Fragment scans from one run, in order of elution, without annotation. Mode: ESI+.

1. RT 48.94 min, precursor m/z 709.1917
227.2005 100
175.1330 71
537.4879 57
278.2841 36
233.1746 31
157.1224 31
264.2683 24
538.4916 23
307.2630 20
149.0233 19
282.2790 18
299.2578 17
228.2039 17
313.2727 16
340.3572 13
255.2314 11
176.1363 9
279.2877 9
291.2166 8
159.1380 8
184.0734 7
199.1693 7
535.4717 6
359.0281 6
319.3099 6
265.2728 5
539.4948 5
151.1484 5
299.0601 5
225.0426 5
300.2617 5
283.2577 5
309.2271 5
264.0652 4
173.1174 4
362.1372 4

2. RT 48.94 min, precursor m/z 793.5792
227.2005 100
117.0913 99
115.0757 90
255.2317 84
149.0234 62
175.1330 54
313.2733 44
157.1224 30
113.0601 28
133.0862 23
311.2579 22
269.2110 19
233.1747 19
307.2632 18
241.1795 15
123.1171 11
228.2041 9
167.0339 9
121.1015 9
278.2837 9
256.2355 8
549.4883 8
314.2767 8
135.1170 8
413.2662 8
118.0946 8
169.9898 7
299.0618 7
225.1848 7
184.0737 7
299.2583 6
239.2365 6
176.1363 6
737.5075 6
302.1319 6
159.1380 6

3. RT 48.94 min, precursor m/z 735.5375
117.0914 100
115.0757 83
175.1330 42
149.0234 40
227.2005 26
521.3044 22
157.1224 21
113.0602 20
133.0861 17
184.0734 15
522.3033 15
233.1746 14
108.0861 13
520.3010 12
307.2629 10
278.2840 9
109.1017 8
118.0946 8
174.9923 7
195.0840 6
105.0340 6
255.2319 6
121.1015 6
116.0791 6
167.0340 5
264.2683 5
123.1173 5
283.2632 5
228.2042 5
135.1170 4
107.0861 4
159.1381 4
171.1378 4
176.1364 4
523.3033 3
679.4581 3

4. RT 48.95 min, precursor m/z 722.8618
278.2841 100
175.1330 86
264.2683 57
227.2004 37
157.1223 36
535.4722 36
233.1745 36
307.2632 27
313.2734 25
413.2657 18
279.2879 18
184.0733 16
532.5099 15
199.1692 14
266.2841 13
255.2321 13
171.1381 12
176.1366 10
265.2728 10
299.2573 9
159.1380 9
551.5049 9
520.5084 8
296.2944 8
536.4741 7
252.2683 7
291.2127 7
282.2789 7
177.1124 7
537.4907 6
550.5139 6
549.4909 6
173.1175 6
533.5129 6
309.2792 6
367.2692 6

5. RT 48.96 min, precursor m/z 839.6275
227.2005 100
255.2317 85
117.0914 24
175.1331 16
228.2039 16
256.2350 15
149.0235 15
133.0861 10
157.1224 9
393.2976 8
307.2629 7
441.1551 7
449.3592 7
233.1746 6
187.0754 6
313.2732 5
299.0611 5
469.3283 4
225.0429 4
199.1693 4
184.0736 3
413.2669 3
359.0277 3
123.1171 3
278.2845 3
121.1016 3
442.1559 3
447.3543 3
737.4995 2
135.1169 2
283.2616 2
285.0084 2
355.0688 2
679.4563 2
311.2580 2
264.2683 2

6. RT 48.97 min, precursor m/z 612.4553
227.2005 100
175.1330 30
499.2397 30
149.0234 29
264.2684 28
285.0094 21
355.0699 20
299.0615 19
157.1223 14
233.1746 13
443.1766 13
500.2431 12
228.2039 12
286.0096 9
278.2839 9
356.0701 9
357.0682 8
239.0947 7
282.2790 7
133.0861 7
300.0618 6
287.0070 6
255.2320 5
301.0586 5
444.1819 4
268.2630 4
593.5579 4
225.0426 4
298.3109 4
167.0342 4
167.0553 4
592.5480 4
238.2527 4
223.0633 4
362.1382 3
418.9955 3

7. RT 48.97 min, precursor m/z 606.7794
175.1329 100
227.2006 55
157.1224 46
266.9584 36
233.1749 33
133.0860 27
355.0688 25
285.0090 20
149.0235 19
359.0293 18
239.9707 18
221.9609 16
299.0607 16
228.2038 16
367.2260 15
225.0431 15
239.0947 15
211.9765 14
255.2320 14
362.1382 12
323.0938 12
264.0645 11
171.1375 11
199.1691 11
167.0555 10
262.1014 9
368.2318 9
311.1636 9
173.0708 8
288.0814 6
202.0921 6
176.1365 5
195.0840 5
367.2677 5
231.1133 5
307.2626 5

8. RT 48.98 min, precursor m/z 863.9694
307.2630 100
227.2005 96
255.2316 80
299.0612 79
225.0426 53
359.0287 51
199.1693 49
278.2843 49
355.0696 47
313.2729 46
299.2576 43
233.1744 43
285.0089 42
264.2684 35
846.6984 34
309.2782 26
323.2578 24
325.2733 23
308.2663 23
195.0840 23
847.7045 22
283.2632 21
360.0276 20
300.0624 19
495.4027 18
219.1744 17
418.9943 17
361.0265 16
223.0630 16
389.1585 16
237.0784 15
679.4600 15
239.0949 15
356.0694 15
358.1969 15
737.5021 14

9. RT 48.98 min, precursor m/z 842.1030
227.2005 100
149.0234 93
117.0913 54
255.2317 53
175.1331 36
133.0861 36
307.2629 35
228.2042 23
157.1223 19
278.2845 16
256.2354 15
233.1738 14
299.0613 13
621.4162 12
225.0428 11
679.4601 11
167.0339 10
563.3779 10
795.5408 10
447.2922 10
313.2733 10
123.1170 10
737.5011 9
121.1013 9
389.2509 9
505.3358 9
173.0593 8
264.2678 8
359.0278 7
150.0270 7
308.2663 7
219.1741 7
135.1168 7
119.0860 7
796.5462 6
177.1130 6

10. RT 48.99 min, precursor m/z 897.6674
358.1960 100
359.1992 33
389.1602 12
227.2005 12
255.2319 11
360.1959 9
343.1728 9
195.0840 9
175.1333 6
149.0234 5
133.0861 5
307.2630 4
390.1639 4
199.1693 4
299.0612 4
266.9583 3
157.1225 3
359.0281 3
225.0419 3
285.0090 3
457.2646 2
391.1600 2
355.0697 2
344.1756 2
416.1476 2
233.1741 2
309.2784 2
302.1338 2
193.0687 2
278.2840 2
167.0557 2
361.1983 2
256.2354 2
228.2037 2
283.2622 2
311.2938 2

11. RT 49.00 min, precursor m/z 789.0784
227.2005 100
786.5790 83
307.2628 71
233.1745 51
357.2091 33
299.0617 31
255.2318 26
359.0279 26
355.0703 23
264.2684 19
225.0425 18
340.3577 18
308.2669 17
323.2568 17
714.3770 16
336.1735 15
278.2840 15
339.1966 14
590.5105 14
228.2045 14
223.0634 14
309.2778 13
291.2163 13
338.1914 13
382.4073 12
787.0334 12
436.2823 12
269.2093 11
438.2978 11
520.3055 11
375.2185 11
281.2473 11
241.1790 10
731.3719 10
356.2112 10
440.2347 10

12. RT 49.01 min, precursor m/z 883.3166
227.2004 100
495.4020 54
358.1957 44
255.2319 38
359.1989 34
520.3007 28
307.2630 27
761.5974 25
228.2037 25
360.1962 24
299.0614 23
199.1691 16
359.0283 15
355.0706 15
225.0422 15
195.0836 13
361.1967 13
313.2739 13
521.3032 12
881.7365 11
233.1742 11
283.2625 9
278.2840 9
264.2686 8
285.0101 8
256.2350 8
309.2783 8
299.2592 8
323.2586 7
343.1713 6
311.2574 6
537.4847 6
300.0615 6
575.0378 6
308.2644 5
389.1597 5

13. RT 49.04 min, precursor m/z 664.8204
278.2840 100
264.2683 40
279.2872 21
265.2717 8
359.0280 8
175.1329 6
227.2004 6
532.5082 3
376.2512 3
233.1743 3
157.1223 3
533.5128 2
296.2944 1
285.0088 1
362.2361 1
272.2579 1
276.2685 1
280.2908 1
225.0428 1
266.2823 1
292.2997 1
290.2834 1
149.0235 1
299.0616 1
167.0559 1
239.0944 1
377.2542 1
307.2628 1

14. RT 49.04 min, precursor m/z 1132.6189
212.1030 100
258.1082 77
487.2148 64
259.1689 57
340.1611 51
259.0915 48
276.1183 37
316.1654 32
243.1087 30
278.2835 28
355.1237 28
195.0766 24
390.1625 24
264.2686 24
429.2486 23
453.1624 23
241.0817 23
334.1759 23
370.2077 22
470.1862 21
323.1341 21
415.2336 21
299.0613 20
500.2841 20
261.1600 19
247.1441 19
425.1671 19
488.2180 18
373.1330 18
299.1714 18
167.0821 17
318.1818 17
418.2473 15
229.1296 15
219.1489 15
424.2526 15

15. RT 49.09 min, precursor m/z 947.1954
429.2555 100
307.2628 53
485.3182 52
133.0862 51
175.1333 48
278.2838 48
227.2005 45
299.0616 43
225.0424 35
264.2684 34
149.0235 30
558.5048 27
157.1224 24
173.0598 21
359.0284 21
233.1747 18
135.1169 18
430.2577 17
259.1686 17
195.0837 16
187.0750 16
418.9950 16
167.0555 15
219.1734 14
355.0709 14
285.0089 14
173.1326 13
486.3208 12
541.3822 12
177.1120 11
167.0702 10
668.5593 10
133.1016 10
308.2655 10
239.0951 10
373.1916 10

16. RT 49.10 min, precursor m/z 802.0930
413.2662 100
149.0235 62
301.1410 32
150.0268 21
117.0914 21
115.0758 20
414.2694 20
175.1331 11
227.2005 11
113.0601 9
219.1744 8
167.0341 8
189.0160 7
133.0861 7
157.1225 6
307.2630 6
151.0284 5
171.0053 5
731.3798 5
264.2683 5
302.1444 5
233.1745 4
299.0617 3
357.2086 3
184.0735 3
168.0374 3
359.0285 2
418.9954 2
167.0557 2
285.0089 2
278.2838 2
123.1173 2
119.0859 2
225.0430 2
150.1124 2
173.0599 2

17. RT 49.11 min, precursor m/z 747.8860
328.2843 100
342.3000 53
175.1330 50
227.2004 32
184.0734 24
233.1745 23
361.0261 23
359.0279 21
157.1223 19
299.0614 18
285.0091 17
307.2626 16
255.2318 16
357.0681 16
360.0287 15
355.0697 15
329.2876 14
561.4904 12
351.1940 11
301.0595 11
300.0616 11
287.0072 10
356.0703 10
225.0425 9
353.2009 8
286.0093 8
352.1944 8
343.3035 7
326.1781 7
167.0557 7
362.0269 7
563.3726 6
413.2673 6
223.0628 6
291.2154 6
737.4992 6

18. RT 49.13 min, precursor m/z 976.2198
457.1851 100
278.2841 73
219.1744 47
264.2685 43
307.2630 41
225.0428 35
569.3113 33
299.0617 32
458.1896 28
513.2495 26
175.1331 26
149.0236 25
563.2269 22
227.2001 20
238.2528 19
173.0598 17
259.1694 17
355.0691 14
359.0275 14
832.2405 14
157.1225 12
135.1170 11
285.0099 11
233.1743 11
167.0555 11
514.2520 11
585.3458 10
163.1117 10
696.3018 10
619.2892 10
308.2660 10
570.3137 10
587.4366 9
279.2866 9
177.1120 9
239.0956 9

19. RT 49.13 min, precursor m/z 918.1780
227.2005 100
307.2629 54
856.3721 23
175.1331 18
133.0861 18
264.2683 13
369.1507 13
149.0234 13
368.1436 13
299.0615 12
225.0428 12
857.3773 11
278.2843 9
367.1354 9
157.1225 9
590.2149 7
233.1744 7
415.1738 7
259.1692 7
359.0280 7
283.2629 6
270.2786 6
526.5193 6
529.2404 5
173.0599 5
285.0104 5
135.1169 5
167.0557 5
527.3012 5
355.0699 4
323.2577 4
219.1747 4
399.1075 4
471.2359 4
457.2643 4
416.1480 4

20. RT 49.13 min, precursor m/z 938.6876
133.0861 100
227.2006 90
299.0617 89
307.2632 80
149.0235 62
225.0428 59
278.2841 53
175.1330 49
358.1971 49
264.2683 48
359.0280 46
173.0596 38
255.2316 38
355.0699 35
285.0101 31
309.2787 31
251.0461 29
199.1692 27
167.0556 27
313.2734 26
195.0831 24
323.2566 24
417.2564 24
157.1223 23
228.2036 22
418.9929 21
377.1880 19
177.1122 19
308.2660 19
238.2529 18
548.3552 18
531.3530 18
239.0953 18
219.1744 18
283.2626 18
359.1993 18

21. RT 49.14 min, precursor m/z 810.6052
227.2005 100
255.2318 94
117.0913 43
149.0235 42
115.0757 37
256.2352 34
313.2735 34
175.1330 29
228.2041 29
199.1693 23
311.2578 21
113.0601 20
283.2628 17
133.0860 17
307.2630 13
157.1224 13
233.1747 11
549.4880 9
284.2667 8
123.1171 8
127.1120 8
200.1729 7
278.2841 7
314.2773 6
121.1015 6
309.2788 5
135.1169 5
299.0612 5
310.2822 4
137.1327 4
225.0421 4
550.4888 4
451.1554 4
312.2609 4
299.2584 4
264.2682 4

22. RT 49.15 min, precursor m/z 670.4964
227.2006 100
590.5123 83
591.5154 36
175.1331 33
285.0095 19
359.0285 18
299.0616 17
355.0699 16
233.1747 15
361.0264 14
360.0289 12
157.1224 12
149.0235 12
307.2629 11
225.0429 9
592.5186 9
278.2844 7
356.0704 7
167.0556 7
239.2368 7
264.2684 7
223.0636 6
286.0095 6
199.1692 6
239.0949 6
300.0622 5
357.0682 5
362.0262 4
541.2531 4
283.2625 4
301.0592 4
485.1915 4
287.0073 4
574.4810 4
279.2873 4
505.3339 4

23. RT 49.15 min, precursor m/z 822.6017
227.2006 100
255.2318 96
283.2630 25
199.1693 22
115.0757 16
117.0914 14
149.0234 10
175.1331 8
133.0861 6
228.2038 5
256.2349 5
157.1224 5
307.2626 5
299.0617 3
184.0735 3
233.1743 3
590.5114 3
413.2659 3
313.2738 3
299.2586 2
225.0423 2
591.5150 2
359.0270 2
285.0089 2
119.0860 2
352.1936 2
451.1501 2
353.2007 2
123.1171 2
355.0711 2
301.0590 2
121.1016 2
361.0255 2
167.0557 2
135.1167 2
328.2849 2

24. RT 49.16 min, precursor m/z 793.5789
117.0913 100
115.0757 94
149.0234 63
175.1331 55
227.2005 32
113.0601 30
157.1224 30
133.0861 24
313.2737 22
233.1745 20
255.2320 20
307.2630 18
311.2576 12
413.2658 10
167.0341 9
199.1691 9
278.2845 9
123.1171 9
121.1015 8
534.5247 8
118.0946 8
299.0617 8
169.9900 7
294.2783 7
135.1170 7
159.1382 7
184.0734 7
737.5026 7
264.2684 6
225.0428 6
679.4594 6
283.2622 6
116.0791 6
352.1942 6
309.2783 6
621.4178 6

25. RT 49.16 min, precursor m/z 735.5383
227.2005 100
117.0913 92
255.2317 84
115.0757 72
175.1330 35
149.0234 31
157.1224 20
521.3040 19
113.0601 14
133.0861 13
228.2039 12
108.0861 12
233.1745 11
256.2350 10
184.0734 10
522.3028 9
520.3008 8
174.9923 8
109.1016 8
307.2626 8
278.2840 7
118.0945 6
102.1283 5
195.0834 5
116.0791 5
167.0338 4
105.0340 4
123.1168 4
121.1014 4
135.1169 3
176.1364 3
159.1377 3
679.4597 3
283.2632 3
264.2678 3
150.0268 3

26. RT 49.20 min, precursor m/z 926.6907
227.2006 100
149.0234 76
299.0617 48
133.0860 45
175.1332 41
307.2632 37
359.0283 35
283.2630 33
355.0696 30
225.0429 30
269.2471 29
285.0087 23
157.1224 19
278.2840 18
167.0556 16
233.1742 16
228.2034 15
356.0678 14
223.0629 14
213.1846 14
255.2326 13
300.0615 13
199.1332 13
313.2726 13
264.2687 12
177.1125 11
173.0595 11
679.4632 11
853.5877 10
167.0338 10
360.0284 10
737.4993 9
795.5418 9
259.1686 9
215.1269 9
358.1957 8

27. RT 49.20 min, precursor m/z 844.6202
307.2630 100
175.1331 80
233.1748 48
299.0617 33
278.2838 26
225.0428 23
227.2004 21
308.2665 21
313.2745 18
359.0277 18
323.2586 17
264.2675 17
621.4180 16
177.1124 16
283.2632 14
355.0695 14
309.2770 14
795.5419 13
447.2918 13
219.1743 13
737.5019 13
285.0102 12
291.2164 12
255.2331 12
177.0892 11
505.3336 10
563.3751 10
537.4888 10
245.2262 10
418.9935 10
413.2674 9
769.3017 9
679.4561 9
264.0644 9
175.0753 9
223.0631 9

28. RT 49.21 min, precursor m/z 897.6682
358.1958 100
175.1331 32
227.2005 30
359.1990 28
133.0861 27
299.0613 22
255.2318 22
149.0234 20
307.2629 17
199.1690 15
225.0423 14
157.1224 14
389.1593 14
266.9583 13
359.0281 13
309.2791 13
285.0096 11
355.0698 11
195.0839 11
233.1746 10
278.2836 9
167.0555 9
360.1955 9
343.1728 8
173.0598 7
360.0288 7
264.2688 7
300.0609 6
223.0629 6
356.0713 6
390.1649 6
418.9952 6
313.2729 6
239.0930 6
361.0271 6
228.2043 5

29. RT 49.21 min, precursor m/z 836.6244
227.2005 100
187.0754 69
307.2629 64
175.1331 64
299.0615 49
355.0700 46
255.2317 45
359.0280 42
243.1382 39
199.1691 38
285.0094 34
233.1745 31
309.2782 30
225.0425 30
203.1275 27
590.5125 22
418.9940 21
283.2628 20
278.2842 20
360.0278 18
537.4853 18
184.0735 17
356.0693 17
299.2590 17
300.0612 17
447.3586 16
310.2820 15
313.2728 14
264.2680 14
173.0599 14
357.0673 13
413.2660 13
737.4965 12
308.2660 12
223.0624 12
621.4159 12

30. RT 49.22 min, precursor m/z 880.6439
358.1960 100
227.2005 52
359.1992 44
133.0861 23
149.0235 23
175.1332 21
307.2633 20
255.2319 18
299.0615 17
195.0841 16
343.1731 14
389.1600 13
360.1954 12
359.0286 12
225.0431 11
157.1226 11
199.1693 10
241.2163 9
416.1470 9
355.0695 9
278.2841 8
285.0092 7
228.2041 7
309.2789 7
313.2734 7
233.1745 7
167.0556 6
390.1647 6
173.0596 6
417.1514 6
418.9949 6
264.2689 6
300.0632 5
344.1754 5
123.1171 5
177.1124 5

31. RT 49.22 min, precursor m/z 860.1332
413.2661 100
469.3290 97
175.1331 84
149.0235 79
133.0861 64
307.2631 57
157.1224 51
329.1724 39
299.0616 34
301.1411 33
470.3335 30
233.1746 29
225.0428 28
278.2840 27
414.2693 27
227.2001 20
173.0598 19
359.0290 18
189.0162 17
264.2678 17
123.1171 15
285.0092 14
121.1015 14
167.0556 13
223.0630 13
150.0267 13
135.1170 13
133.1011 12
308.2663 12
177.1123 12
171.0054 11
323.2586 11
119.0860 11
283.2634 11
355.0697 11
159.1380 10

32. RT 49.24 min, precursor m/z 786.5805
786.5776 100
175.1330 21
227.2005 14
307.2631 12
394.3009 12
233.1746 11
393.2976 11
219.1744 9
184.0735 7
414.2690 6
413.2660 6
299.0616 5
264.2681 5
225.0424 5
223.0632 4
359.0283 4
705.5744 4
537.4882 4
357.2093 3
278.2844 3
340.3576 3
228.2040 3
679.4597 3
621.4180 3
308.2664 3
447.2936 3
199.1694 3
291.2171 3
255.2314 3
563.3768 3
737.4990 3
167.0339 3
336.1735 3
313.2732 3
211.2059 3
283.2624 2

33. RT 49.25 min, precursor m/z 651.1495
264.2683 100
278.2839 93
255.2316 86
279.2872 44
265.2718 26
457.2643 21
175.1329 19
256.2350 17
157.1223 8
233.1743 7
458.2674 6
280.2911 6
389.1606 6
227.2005 5
362.2358 4
149.0232 3
252.2687 3
307.2630 3
282.2791 3
195.0840 3
243.0879 2
266.2776 2
309.2783 2
135.1171 2
171.1384 2
177.1131 2
225.0424 2
376.2520 1
257.2376 1
176.1367 1
359.0294 1
159.1379 1
223.0634 1
459.2699 1

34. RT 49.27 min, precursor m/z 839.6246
227.2006 100
117.0914 93
175.1331 69
187.0755 57
149.0235 49
133.0861 36
157.1225 36
307.2629 34
255.2318 29
243.1383 24
199.1692 24
233.1745 22
283.2629 19
299.0617 18
278.2843 14
225.0429 13
228.2038 13
285.0097 11
184.0737 11
159.1380 10
359.0280 9
121.1016 9
449.3692 9
167.0555 9
679.4609 9
135.1169 9
795.5438 9
313.2733 8
123.1172 8
355.0699 8
188.0788 8
393.2971 8
737.4981 8
413.2638 8
173.0593 8
563.3752 8

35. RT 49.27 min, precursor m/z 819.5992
299.0616 100
359.0282 81
285.0092 70
355.0698 66
590.5121 41
307.2629 37
225.0429 36
300.0622 35
175.1331 35
360.0285 34
356.0705 32
301.0594 30
429.2619 29
361.0265 26
357.0680 25
239.0945 24
286.0101 22
287.0071 22
427.2459 20
575.4362 19
233.1748 17
351.1891 17
227.2004 17
344.9748 17
353.2008 17
591.5150 16
223.0633 15
387.2067 14
352.1931 14
602.4246 13
301.1403 12
428.2506 11
281.0509 11
264.2682 11
184.0733 10
278.2839 10

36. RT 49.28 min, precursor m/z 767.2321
227.2005 100
255.2318 82
175.1330 60
199.1693 46
256.2350 46
228.2038 40
283.2629 38
284.2662 36
233.1747 28
278.2840 25
200.1726 23
307.2628 23
285.2694 14
184.0734 13
257.2379 13
342.3004 13
229.2066 10
264.2682 10
185.0811 9
413.2672 9
343.3022 8
167.0340 7
176.1366 7
159.1379 6
201.1759 6
537.4893 6
308.2659 6
177.1124 6
299.0627 5
291.2134 5
171.1382 5
173.0597 5
344.3065 5
362.1381 5
765.4990 5
309.2284 4

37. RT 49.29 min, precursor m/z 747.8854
328.2844 100
175.1330 62
342.3001 43
184.0735 40
227.2005 34
233.1746 30
361.0262 26
157.1224 26
359.0280 23
307.2628 21
299.0612 18
285.0093 18
360.0284 17
255.2318 16
357.0674 15
355.0700 14
561.4907 14
225.0425 14
301.0596 12
329.2883 12
356.0703 11
287.0070 11
300.0617 11
351.1928 11
278.2840 10
352.1945 10
353.1992 9
286.0098 9
264.2682 9
362.0263 9
167.0341 7
599.4169 7
413.2686 7
159.1377 7
167.0556 7
737.4971 7

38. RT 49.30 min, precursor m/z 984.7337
299.0614 100
278.2841 71
225.0424 63
359.0283 60
264.2686 51
307.2631 50
285.0088 50
259.1693 47
175.1332 44
355.0698 41
149.0234 40
167.0556 38
418.9955 32
239.0948 32
520.3577 27
300.0609 25
173.0599 25
351.1956 24
233.1738 22
465.2544 22
157.1223 21
344.9776 20
596.4221 19
149.0450 19
227.2006 19
177.0894 18
356.0702 17
279.2877 17
238.2527 16
193.1201 16
523.3809 16
223.0632 16
360.0299 16
301.0595 16
415.0351 15
853.5833 15

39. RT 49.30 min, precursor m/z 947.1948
227.2004 100
307.2632 67
133.0861 66
429.2554 64
558.5035 56
175.1331 49
299.0614 47
278.2841 46
225.0429 43
149.0235 34
264.2686 31
485.3184 29
359.0291 27
157.1223 27
167.0556 22
233.1744 22
173.0594 22
285.0089 19
555.4036 18
554.4020 17
259.1696 16
135.1169 16
559.5088 15
355.0702 15
418.9938 14
283.2630 14
239.0931 14
509.3963 14
173.1326 14
133.1007 13
430.2591 13
308.2668 13
228.2044 12
323.2556 12
279.2865 12
300.0623 11

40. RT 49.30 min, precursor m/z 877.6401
358.1960 100
359.1992 22
416.1471 17
227.2005 16
199.1692 16
309.2784 15
389.1604 14
307.2632 14
195.0839 11
299.0615 10
343.1728 9
313.2736 8
225.0424 8
359.0291 7
355.0698 6
278.2838 6
417.1506 5
548.3560 4
233.1744 4
390.1635 4
360.1957 4
264.2686 4
285.0106 4
310.2812 4
457.2631 4
255.2326 3
418.9956 3
323.2573 3
368.2325 3
300.0620 3
370.2496 3
520.3622 3
367.2291 3
537.4879 2
299.2581 2
344.9773 2

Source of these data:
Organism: Theonella swinhoei
Instrument: Q Exactive
Strain: yellow chemotype
Title: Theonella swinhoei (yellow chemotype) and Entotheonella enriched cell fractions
